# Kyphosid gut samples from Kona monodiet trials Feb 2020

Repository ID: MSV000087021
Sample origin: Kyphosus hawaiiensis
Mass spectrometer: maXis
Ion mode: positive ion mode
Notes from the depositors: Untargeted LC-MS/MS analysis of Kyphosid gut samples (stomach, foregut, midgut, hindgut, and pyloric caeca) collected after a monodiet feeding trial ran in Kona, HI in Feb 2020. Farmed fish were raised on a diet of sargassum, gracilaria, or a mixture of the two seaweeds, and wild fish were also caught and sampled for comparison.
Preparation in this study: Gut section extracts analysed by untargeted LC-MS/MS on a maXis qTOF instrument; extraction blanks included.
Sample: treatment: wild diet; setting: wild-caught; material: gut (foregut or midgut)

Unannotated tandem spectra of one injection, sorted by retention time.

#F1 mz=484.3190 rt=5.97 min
86.087 13
104.099 68
105.102 4
116.064 2
124.993 28
166.058 3
175.114 3
184.069 100
185.072 7
435.251 2
484.319 17

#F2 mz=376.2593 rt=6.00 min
81.060 1
105.062 1
117.063 1
119.077 1
125.064 2
126.048 2
129.062 1
131.080 1
133.099 1
143.076 1
145.094 1
147.112 1
159.111 1
161.097 1
161.127 1
191.112 2
208.141 5
209.126 19
210.126 2
218.126 8
219.112 3
220.114 1
260.153 1
274.194 1
275.173 13
276.179 1
292.200 28
293.187 16
294.191 3
302.185 31
303.187 6
338.257 1
358.246 3
359.217 1
359.254 1
376.259 100

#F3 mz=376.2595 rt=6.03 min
109.093 1
125.064 3
126.049 2
131.079 2
133.094 1
134.066 1
135.111 1
147.110 1
155.080 1
159.112 1
169.095 1
187.144 1
191.113 1
192.098 1
208.141 4
209.126 24
210.108 1
210.129 1
211.114 1
218.125 7
219.108 3
219.129 2
274.191 1
275.174 9
276.177 2
292.201 27
293.187 15
294.188 3
302.185 30
303.191 6
304.190 1
320.195 1
343.225 2
358.245 2
359.220 1
376.258 100

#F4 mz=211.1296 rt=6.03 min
91.044 3
105.061 3
107.079 2
109.056 14
119.080 3
122.066 11
123.074 11
133.059 4
133.093 4
134.067 2
151.106 100
152.111 6
162.062 3
163.108 2
165.122 3
191.104 3
192.105 2

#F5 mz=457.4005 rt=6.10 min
86.087 15
98.975 3
104.099 96
105.102 8
112.068 5
114.049 2
116.063 45
117.066 3
124.993 30
158.076 27
159.079 2
166.058 6
175.138 2
184.069 90
185.072 8
354.339 2
380.315 22
381.318 6
398.326 37
399.329 11
454.329 26
455.333 14
457.400 100

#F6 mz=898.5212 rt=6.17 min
104.099 32
146.976 3
505.233 68
506.236 19
507.236 3
516.308 3
540.307 3
561.283 3
564.306 100
565.309 31
566.247 2
566.312 6

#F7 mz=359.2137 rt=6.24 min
81.060 23
91.045 17
93.061 31
95.077 62
105.061 43
107.077 52
109.093 58
119.078 59
121.094 48
131.079 22
133.095 87
135.110 88
145.095 35
147.111 90
148.115 18
149.126 55
159.112 45
161.127 100
163.143 40
173.127 24
175.143 47
177.123 20
181.116 18
187.144 26
189.158 21
195.134 26
201.160 49
203.176 18
215.176 62
221.150 23
247.166 34
257.225 25
261.182 18
275.198 33
357.202 43
357.277 85

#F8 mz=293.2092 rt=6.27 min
93.058 4
95.077 4
107.079 4
109.058 5
122.065 7
123.073 8
133.094 5
135.075 16
151.106 100
152.108 4
165.124 4
275.197 4
293.210 16

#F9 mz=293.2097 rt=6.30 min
81.059 9
93.060 5
95.076 10
109.058 7
109.092 7
111.037 6
121.093 4
122.065 4
123.073 4
135.074 19
135.110 8
137.054 54
137.091 4
147.108 7
149.093 7
150.092 6
151.072 5
151.107 100
152.108 11
163.107 6
275.201 4
293.208 35

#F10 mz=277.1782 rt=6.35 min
81.060 14
91.045 5
95.077 6
105.060 4
107.078 9
109.056 8
111.036 9
119.079 7
121.096 4
125.053 4
131.079 5
133.094 9
137.053 100
138.057 11
151.070 5
161.090 5

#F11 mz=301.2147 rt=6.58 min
79.044 28
81.060 20
91.045 50
93.061 27
95.077 17
105.062 60
107.077 25
117.063 73
119.078 59
121.094 18
129.063 33
130.070 17
131.079 100
132.083 13
133.095 65
135.111 14
143.079 34
145.095 84
147.111 25
155.080 14
157.095 30
159.111 63
161.127 41
169.097 20
171.112 39
173.128 52
174.133 14
181.096 16
183.112 12
185.129 20
187.143 16
195.112 21
199.107 12
199.144 18
237.162 16
301.215 38

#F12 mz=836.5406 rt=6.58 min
104.099 19
459.248 48
460.252 10
518.322 100
519.325 28
520.328 4

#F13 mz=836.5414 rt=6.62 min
104.099 21
459.248 55
460.252 12
518.321 100
519.325 27
520.328 5

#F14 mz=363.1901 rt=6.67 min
105.063 6
116.985 8
119.078 10
121.056 4
131.078 5
133.093 5
143.078 6
157.097 4
172.041 11
225.083 7
253.077 10
345.177 13
346.188 4
361.226 5
363.189 100

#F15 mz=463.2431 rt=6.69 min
115.029 6
158.977 5
176.988 99
177.991 5
194.999 56
251.027 83
252.029 6
309.238 4
371.195 33
372.198 6
389.207 8
417.237 15
418.241 9
419.247 3
445.229 5
460.401 13
461.402 4
463.244 100

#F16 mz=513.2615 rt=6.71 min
86.087 5
98.975 7
104.099 17
105.061 2
117.062 3
119.079 3
124.994 9
131.080 6
133.094 3
143.078 2
145.095 4
146.976 8
155.006 25
157.096 2
159.111 7
169.098 3
171.112 2
173.126 2
184.069 100
185.073 8
185.128 2
187.144 3
198.967 2
201.161 3
267.211 4
285.222 4
313.273 7
359.257 4
445.271 8
457.268 7
459.248 22
510.355 4
511.358 2

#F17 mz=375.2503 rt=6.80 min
373.233 25
375.249 100

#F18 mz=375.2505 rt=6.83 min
373.236 11
375.250 100

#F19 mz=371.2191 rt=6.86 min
105.061 3
107.078 3
117.063 2
119.078 2
122.090 6
129.063 3
131.077 5
133.093 4
134.090 2
143.080 2
144.080 3
146.091 5
147.095 3
174.125 5
175.129 4
188.138 2
216.172 2
217.174 3
288.198 2
324.327 3
368.258 41
369.261 100
371.219 29

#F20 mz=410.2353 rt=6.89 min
91.045 9
93.060 8
95.077 9
105.062 12
107.078 8
117.062 16
119.078 21
121.094 16
126.015 100
129.063 9
131.079 25
133.094 26
135.110 14
143.080 9
145.095 22
147.111 13
149.090 8
157.095 9
159.111 21
161.127 16
169.096 8
171.112 10
173.127 19
175.143 21
183.111 12
185.128 12
187.144 24
189.161 10
197.129 13
201.159 19
211.145 8
243.208 10
267.209 27
285.220 37
286.223 8
410.236 15

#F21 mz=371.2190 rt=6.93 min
91.045 3
94.058 3
105.062 5
117.061 5
119.079 4
122.089 6
123.093 2
131.078 3
134.091 5
136.104 2
143.080 3
146.090 6
147.099 2
157.094 3
160.110 2
169.098 2
174.124 4
175.128 4
176.136 2
181.101 2
183.111 2
214.155 2
216.168 2
288.196 4
289.196 6
368.259 37
369.260 100
371.217 21

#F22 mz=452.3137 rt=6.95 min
98.975 4
104.099 2
155.005 10
280.298 100
281.303 20
298.308 26
299.254 3
299.312 8
378.278 7
434.301 6
449.289 3
452.315 7

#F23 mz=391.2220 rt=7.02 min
91.045 3
95.077 3
133.094 4
157.095 3
159.111 5
161.130 4
187.143 3
200.073 7
239.097 3
281.111 7
292.229 4
373.208 14
374.212 3
374.268 4
389.205 3
389.263 5
391.221 100

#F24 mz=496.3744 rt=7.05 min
86.087 9
104.099 65
105.102 3
124.993 16
166.058 2
181.022 3
184.069 100
185.072 6
313.272 4
478.331 3
494.361 5
496.376 28

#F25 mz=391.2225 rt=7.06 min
81.061 7
116.986 9
126.018 6
239.095 6
281.112 23
373.217 7
391.223 100

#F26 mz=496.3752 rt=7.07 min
86.087 9
104.099 64
105.102 5
124.993 16
166.058 3
184.069 100
185.072 7
313.273 4
478.327 2
494.358 5
496.376 25

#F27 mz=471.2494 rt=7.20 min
81.058 7
91.045 7
93.061 7
95.077 11
112.992 100
117.061 15
119.079 17
121.093 11
129.051 8
131.080 27
133.096 14
143.079 8
145.095 20
147.109 9
157.096 12
159.112 12
161.127 10
169.021 35
169.095 12
173.128 18
175.144 8
184.070 7
185.130 9
187.032 14
199.143 12
201.160 19
211.144 7
267.209 17
285.220 12
311.292 11
335.255 6
359.263 12
360.261 7
368.349 12
468.437 7
469.229 26

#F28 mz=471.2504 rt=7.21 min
81.060 6
91.044 8
93.061 9
95.077 6
105.061 12
107.080 7
112.992 100
117.062 10
119.079 11
121.093 13
129.062 8
131.080 21
133.094 19
145.096 25
149.090 6
157.096 9
159.112 18
169.021 26
171.111 9
173.130 13
175.143 7
183.114 8
184.070 9
185.128 8
187.031 9
187.146 13
197.128 6
201.159 11
202.162 6
267.209 15
285.219 16
311.294 7
359.258 19
360.259 7
368.354 13
469.232 22

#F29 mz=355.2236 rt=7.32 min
91.046 22
105.060 13
107.077 14
117.063 16
119.076 11
120.075 10
121.081 14
122.090 19
129.063 11
132.075 9
133.059 13
133.092 13
134.090 44
135.102 10
145.098 10
157.094 12
159.112 17
160.111 16
161.127 11
165.122 13
169.098 10
172.108 19
173.128 10
174.123 27
175.137 9
186.122 10
211.145 13
215.163 18
245.113 13
280.296 15
308.291 22
324.236 13
355.223 100

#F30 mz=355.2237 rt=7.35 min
79.047 11
91.044 27
93.061 14
105.062 35
117.061 25
119.079 16
120.073 19
121.082 30
122.089 41
128.053 20
129.063 15
131.078 37
133.093 15
134.091 63
135.096 18
141.064 11
143.079 14
144.076 11
145.095 32
146.090 26
147.108 14
148.106 13
157.096 11
159.112 22
160.109 19
169.093 14
171.109 11
173.125 12
174.124 23
175.129 22
176.138 12
186.123 26
214.155 17
215.164 14
308.296 17
355.222 100

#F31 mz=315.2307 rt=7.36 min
79.045 19
81.061 15
91.045 49
93.061 28
95.077 13
105.062 86
107.077 14
117.063 64
119.078 42
121.094 25
129.063 47
131.079 100
132.082 11
133.095 52
135.109 11
141.064 12
143.080 41
145.095 71
147.111 32
149.089 13
155.081 20
157.096 26
159.111 56
161.128 13
169.095 18
171.113 37
173.128 45
181.097 15
183.112 13
185.129 17
187.143 14
199.145 13
223.145 20
265.193 14
283.203 16
315.230 21

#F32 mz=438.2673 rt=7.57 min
91.046 8
93.061 8
95.077 10
105.062 7
107.078 14
108.003 7
109.094 8
117.063 6
119.078 15
121.096 9
126.015 100
131.079 18
133.094 14
135.110 14
145.096 15
147.112 12
157.094 6
159.111 19
161.127 20
163.143 6
171.111 7
173.128 12
175.143 23
185.129 7
187.144 13
189.158 6
201.160 11
203.172 8
213.159 7
215.175 11
217.156 5
229.191 6
295.240 8
313.250 38
314.255 12
438.265 17

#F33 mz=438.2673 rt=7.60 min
81.060 6
91.045 7
95.076 14
105.062 11
107.078 13
117.063 15
119.078 7
121.095 7
126.015 100
128.013 12
131.079 13
133.095 23
135.110 12
143.083 6
145.094 24
147.111 20
149.124 6
159.113 6
161.128 17
163.142 5
173.128 15
175.143 10
177.159 5
183.113 6
185.126 9
187.144 14
189.158 13
201.161 10
203.176 7
215.177 10
217.194 5
257.194 5
271.208 5
313.252 38
314.254 10
438.266 31

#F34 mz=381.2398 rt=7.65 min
91.045 16
105.062 20
107.078 15
112.992 100
117.062 13
119.078 32
121.098 12
122.091 9
129.063 15
131.079 28
133.095 12
143.081 16
145.096 25
147.111 14
157.093 11
159.109 12
161.091 11
169.021 66
173.134 9
203.174 10
381.239 96

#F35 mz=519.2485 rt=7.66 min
86.087 8
104.099 25
134.976 17
146.976 26
176.988 4
184.070 7
209.014 6
313.273 21
314.275 4
385.274 8
407.254 5
408.262 2
415.221 2
425.264 10
426.270 3
457.231 2
459.249 100
460.251 23
461.255 4
487.220 4
501.236 5
517.229 3
517.471 2
519.247 73

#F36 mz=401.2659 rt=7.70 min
93.063 4
131.078 4
133.095 4
145.096 5
399.213 5
399.307 21
401.266 100

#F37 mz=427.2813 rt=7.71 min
112.992 7
169.023 8
393.175 7
425.202 8
425.266 31
427.279 100

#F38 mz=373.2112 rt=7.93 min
373.211 100

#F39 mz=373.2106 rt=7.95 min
133.093 2
330.245 2
373.211 100

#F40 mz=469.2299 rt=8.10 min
124.931 15
156.958 92
212.986 23
294.310 5
301.209 5
437.205 18
438.206 5
467.319 8
469.230 100
